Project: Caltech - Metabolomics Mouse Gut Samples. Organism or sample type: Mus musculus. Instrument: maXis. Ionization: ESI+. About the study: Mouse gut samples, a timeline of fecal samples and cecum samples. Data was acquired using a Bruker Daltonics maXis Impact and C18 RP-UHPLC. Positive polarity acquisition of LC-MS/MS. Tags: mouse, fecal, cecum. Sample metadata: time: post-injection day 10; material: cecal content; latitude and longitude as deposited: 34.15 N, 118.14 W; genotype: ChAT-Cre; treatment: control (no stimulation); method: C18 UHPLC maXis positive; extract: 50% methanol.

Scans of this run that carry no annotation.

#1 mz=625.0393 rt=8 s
**Abundant (>30%)** 622.0286
**Less abundant (5-30%)** 477.9894; 540.0062; 623.0319
**Low abundance (<5%)** 393.9714; 413.9771; 415.9721; 455.9891; 475.9946; 558.0176

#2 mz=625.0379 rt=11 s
**Abundant (>30%)** 622.0287
**Less abundant (5-30%)** 540.0064; 623.0323
**Low abundance (<5%)** 393.9702; 455.9890; 475.9949; 477.9896; 558.0175

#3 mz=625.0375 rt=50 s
**Abundant (>30%)** 622.0287
**Less abundant (5-30%)** 540.0071; 623.0322
**Low abundance (<5%)** 393.9703; 455.9876; 475.9937; 477.9904; 558.0174

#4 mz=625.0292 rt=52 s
**Abundant (>30%)** 622.0289
**Less abundant (5-30%)** 540.0059; 623.0325
**Low abundance (<5%)** 393.9704; 455.9875; 475.9943; 477.9887; 541.0090; 558.0176

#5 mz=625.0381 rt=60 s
**Abundant (>30%)** 622.0287
**Less abundant (5-30%)** 540.0063; 623.0322
**Low abundance (<5%)** 393.9712; 455.9874; 475.9946; 477.9892; 558.0172

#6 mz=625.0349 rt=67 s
**Abundant (>30%)** 622.0286
**Less abundant (5-30%)** 540.0064; 623.0317
**Low abundance (<5%)** 393.9713; 455.9874; 475.9937; 477.9893; 558.0172

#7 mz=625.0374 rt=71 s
**Abundant (>30%)** 622.0289
**Less abundant (5-30%)** 540.0063; 623.0316
**Low abundance (<5%)** 393.9695; 475.9946; 477.9892; 558.0162

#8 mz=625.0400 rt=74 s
**Abundant (>30%)** 622.0285
**Less abundant (5-30%)** 540.0061; 623.0322
**Low abundance (<5%)** 393.9704; 455.9853; 475.9944; 477.9881; 558.0170

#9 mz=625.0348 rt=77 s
**Abundant (>30%)** 622.0288
**Less abundant (5-30%)** 540.0070; 623.0325
**Low abundance (<5%)** 393.9698; 455.9891; 475.9943; 477.9886; 558.0180

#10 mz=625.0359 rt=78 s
**Abundant (>30%)** 622.0288
**Less abundant (5-30%)** 540.0063; 623.0319
**Low abundance (<5%)** 393.9711; 455.9886; 475.9932; 477.9887; 558.0174

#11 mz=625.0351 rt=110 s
**Abundant (>30%)** 622.0287
**Less abundant (5-30%)** 540.0068; 623.0319
**Low abundance (<5%)** 393.9709; 455.9873; 475.9926; 477.9890; 558.0162

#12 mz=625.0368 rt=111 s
**Abundant (>30%)** 622.0288
**Less abundant (5-30%)** 477.9887; 540.0071; 623.0326
**Low abundance (<5%)** 393.9706; 455.9866; 475.9934; 558.0184

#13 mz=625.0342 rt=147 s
**Abundant (>30%)** 622.0289
**Less abundant (5-30%)** 540.0069; 623.0322
**Low abundance (<5%)** 393.9706; 475.9942; 477.9883; 558.0150

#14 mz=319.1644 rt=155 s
**Abundant (>30%)** 219.1132; 319.1642
**Less abundant (5-30%)** 119.0603; 123.0779; 173.1089; 220.1161

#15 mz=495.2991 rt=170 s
**Abundant (>30%)** 466.2722; 495.2959
**Less abundant (5-30%)** 84.0824; 98.0649; 110.0676; 136.0749; 155.1194; 207.1178; 213.0927; 235.1068; 235.1372; 275.1043; 324.1578; 350.1734; 421.2132; 450.2403; 452.2450; 453.2558; 467.2808; 478.2699
**Low abundance (<5%)** 130.0824

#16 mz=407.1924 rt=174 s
**Abundant (>30%)** 349.1833; 407.1892
**Low abundance (<5%)** 243.0773; 264.1414; 350.1851; 404.2158

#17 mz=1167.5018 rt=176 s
**Abundant (>30%)** 190.1073; 218.0659
**Less abundant (5-30%)** 100.0744; 158.0811; 191.1117; 200.0543; 286.0918; 302.0876; 304.1026; 328.1004; 346.1122; 347.1189; 364.1239; 1167.5037
**Low abundance (<5%)** 126.0544; 189.0766; 219.0668; 260.0759; 310.0952; 365.1287; 552.1913; 887.3344

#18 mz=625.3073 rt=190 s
**Abundant (>30%)** 622.0289
**Less abundant (5-30%)** 477.9897; 540.0062; 623.0320
**Low abundance (<5%)** 393.9708; 413.9766; 415.9726; 455.9883; 475.9949; 541.0093; 558.0157

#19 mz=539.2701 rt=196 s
**Abundant (>30%)** 539.2644
**Less abundant (5-30%)** 120.0801; 481.2582; 483.2871
**Low abundance (<5%)** 130.0873; 147.1163; 432.2083

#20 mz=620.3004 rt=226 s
**Abundant (>30%)** 477.9895; 540.0062; 558.0168
**Less abundant (5-30%)** 289.9447; 331.9548; 351.9592; 393.9710; 413.9751; 415.9726; 455.9879; 475.9949; 541.0090
**Low abundance (<5%)** 125.9913; 269.9376; 290.9258; 329.9561; 333.9484; 373.9645; 411.9827; 457.9846; 478.9935; 559.0205

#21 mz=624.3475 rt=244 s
**Abundant (>30%)** 622.0288
**Less abundant (5-30%)** 540.0062
**Low abundance (<5%)** 393.9710; 475.9962; 477.9899; 558.0180

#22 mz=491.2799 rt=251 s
**Abundant (>30%)** 491.2845
**Less abundant (5-30%)** 86.0988; 116.0688; 120.0812; 233.1624
**Low abundance (<5%)** 156.0799; 261.1618

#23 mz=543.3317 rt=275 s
**Abundant (>30%)** 543.3309
**Less abundant (5-30%)** 393.2080; 409.1838; 447.2356; 527.1979; 541.3269
**Low abundance (<5%)** 355.2646; 411.2167; 429.2306; 509.1874

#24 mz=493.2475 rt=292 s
**Abundant (>30%)** 429.2291; 447.2448; 465.2513
**Less abundant (5-30%)** 149.1309; 174.1343; 408.2922; 411.2228; 430.2469; 431.2758; 448.2473; 449.2521; 466.2583; 467.2557; 483.2666
**Low abundance (<5%)** 119.0877; 161.1320; 215.1445; 419.3346

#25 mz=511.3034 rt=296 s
**Abundant (>30%)** 511.3026
**Less abundant (5-30%)** 451.2400

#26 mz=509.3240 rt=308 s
**Abundant (>30%)** 509.3235
**Low abundance (<5%)** 508.2725

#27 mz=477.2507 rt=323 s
**Abundant (>30%)** 431.2475; 449.2568
**Less abundant (5-30%)** 149.0946; 395.2249; 413.2384; 414.2437; 432.2497; 433.2500; 450.2620; 451.2643
**Low abundance (<5%)** 159.1154; 175.1478; 187.1469; 396.2321; 412.3202; 467.2761; 468.2736; 474.3585

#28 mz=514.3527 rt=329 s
**Abundant (>30%)** 413.2335; 431.2466; 447.2438; 449.2560; 465.2559; 514.3558
**Less abundant (5-30%)** 395.2193; 429.2328; 430.2354; 432.2455; 448.2449; 449.2025; 450.2628; 465.1860; 466.2606; 467.2711; 495.2587

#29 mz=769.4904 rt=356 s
**Abundant (>30%)** 769.4930
**Low abundance (<5%)** 324.3283; 677.3341

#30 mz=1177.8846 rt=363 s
**Abundant (>30%)** 357.2795; 358.2824
**Less abundant (5-30%)** 339.2675; 375.2847; 785.5916
**Low abundance (<5%)** 175.1490; 243.2095; 355.2569; 373.2700; 376.2910; 783.5731; 786.5997

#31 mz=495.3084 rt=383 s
**Abundant (>30%)** 495.3078
**Low abundance (<5%)** 149.1314; 184.0708; 258.1096; 313.2737; 405.1628; 493.3049

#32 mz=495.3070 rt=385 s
**Abundant (>30%)** 495.3078
**Less abundant (5-30%)** 184.0708; 493.2935
**Low abundance (<5%)** 149.1343; 313.2675

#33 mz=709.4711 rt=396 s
**Abundant (>30%)** 709.4728

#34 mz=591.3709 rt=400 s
**Abundant (>30%)** 591.3723
**Less abundant (5-30%)** 533.3700
**Low abundance (<5%)** 299.1396; 534.3638

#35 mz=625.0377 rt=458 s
**Abundant (>30%)** 622.0288
**Less abundant (5-30%)** 540.0057; 623.0314
**Low abundance (<5%)** 393.9698; 455.9889; 475.9933; 477.9894; 558.0167

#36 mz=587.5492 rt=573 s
**Abundant (>30%)** 587.5534
**Less abundant (5-30%)** 558.0162
**Low abundance (<5%)** 184.8890

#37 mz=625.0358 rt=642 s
**Abundant (>30%)** 622.0291
**Less abundant (5-30%)** 540.0068; 623.0324
**Low abundance (<5%)** 393.9705; 455.9867; 475.9952; 477.9898; 558.0166

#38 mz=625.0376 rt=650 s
**Abundant (>30%)** 622.0283
**Less abundant (5-30%)** 540.0064; 623.0310
**Low abundance (<5%)** 393.9700; 455.9875; 475.9931; 477.9897; 558.0178

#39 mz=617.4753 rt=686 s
**Abundant (>30%)** 540.0051; 559.5191; 560.5227
**Less abundant (5-30%)** 393.9700; 455.9856; 475.9926; 477.9873; 558.0174; 561.5273; 615.5776
**Low abundance (<5%)** 158.9620; 289.9445; 331.9477; 413.9889; 415.9712; 525.9339

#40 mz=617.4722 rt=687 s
**Abundant (>30%)** 540.0035; 559.5168; 560.5136
**Less abundant (5-30%)** 351.9602; 393.9719; 413.9742; 415.9720; 455.9854; 477.9897; 558.0109; 561.5024
